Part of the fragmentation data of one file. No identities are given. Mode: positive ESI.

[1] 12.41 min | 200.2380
200.241=999
200.238=437
116.146=61
116.144=38
116.147=13
117.146=7
114.130=5

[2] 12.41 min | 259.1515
259.153=999
188.059=177
229.073=139
216.072=131
100.076=44
185.093=27

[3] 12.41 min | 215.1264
215.128=999
215.130=574
215.125=280
176.119=118
102.045=66
186.066=61

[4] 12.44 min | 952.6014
105.074=999
133.087=581
105.072=528
133.089=462
105.069=396
131.089=387
105.080=374
117.065=370
101.060=339
102.127=321
117.096=321
141.167=269
105.070=255
135.104=233
96.923=229
952.596=224
106.074=211
857.334=185
785.519=167
107.072=163
950.564=163
677.510=110
105.890=44

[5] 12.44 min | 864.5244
105.072=999
864.525=942
105.070=845
864.521=843
105.074=421
105.069=310
864.534=285
133.089=258
105.075=236
121.061=236
864.530=195
443.280=193
133.107=188
175.095=188
121.066=172
767.557=163
115.112=154
699.490=154
743.485=150
860.650=140
765.514=131
133.091=125
635.436=125
743.434=116
101.060=113
133.085=111
592.507=109
593.504=109
847.539=109
371.203=106
830.602=106
693.447=102
695.555=102
862.547=102
859.644=97
827.435=95

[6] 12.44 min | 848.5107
848.523=999
105.072=800
848.519=606
832.448=225
225.131=205
265.163=201
105.070=196
121.066=196
131.087=179
133.091=170
177.115=155
105.069=146
609.335=146
848.510=144
133.085=133
832.466=129
691.468=126
133.087=113
133.089=109
315.191=102
665.422=98
373.225=96
241.227=92
148.088=83
225.136=83
832.493=72
846.485=46
644.426=22

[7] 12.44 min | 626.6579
626.663=999
624.651=84
624.639=57

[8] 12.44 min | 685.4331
685.439=999
685.443=693
685.427=325
685.435=259
685.431=211
130.164=139
147.123=112
165.078=106
111.046=84
369.309=72
147.094=70
130.161=64
683.546=62
427.301=59
649.571=53
105.072=40
683.372=35
669.583=32
147.121=14
537.491=12

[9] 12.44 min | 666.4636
130.161=999
131.163=119
128.144=81
664.457=28
129.148=21

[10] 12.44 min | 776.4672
105.072=999
776.470=297
767.666=282
133.089=240
776.466=240
107.069=231
105.070=205
209.118=186
147.084=175
105.074=163
157.096=150
478.288=148
106.077=143
107.080=143
106.074=139
342.150=130
622.433=130
655.376=120
578.402=116
776.475=107
200.238=105
678.498=103
760.459=81
175.118=71
737.439=60
577.384=58
477.290=56
759.453=53
759.448=45

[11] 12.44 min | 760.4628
105.072=999
760.459=741
760.468=446
760.472=330
760.455=256
105.069=240
760.463=207
121.068=162
133.089=158
105.074=152
131.086=141
105.070=137
133.091=136
131.067=113
147.080=108
133.087=86
224.115=86
133.092=77
131.087=71
209.132=63
130.163=60
639.373=60
593.404=58
135.120=57
691.372=48
130.081=43
453.304=37
373.213=33
744.442=33
743.438=30
105.002=25

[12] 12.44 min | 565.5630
565.571=999
565.564=412
565.568=394
281.299=76
282.286=69
309.333=67
327.345=54
547.562=50
310.312=40
299.304=39
137.133=37
299.307=34
281.302=29
327.336=27
310.315=17
299.310=14
268.268=9

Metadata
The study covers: Penicillium atramentosum, Vibrio cholerae O1 biovar El Tor
Instrument: timsTOF fleX
Preparation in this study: LC-TIMS-MS/MS and MALDI-TIMS-qTOF imaging on a timsTOF fleX; samples at 1 mg/mL in methanol.
Sample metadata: method: timsTOF fleX
Dataset: TIMSCONVERT Raw Data LC-TIMS-MS/MS MALDI-TIMS-qTOF-DD MAALDI-TIMS-qTOF-IMS
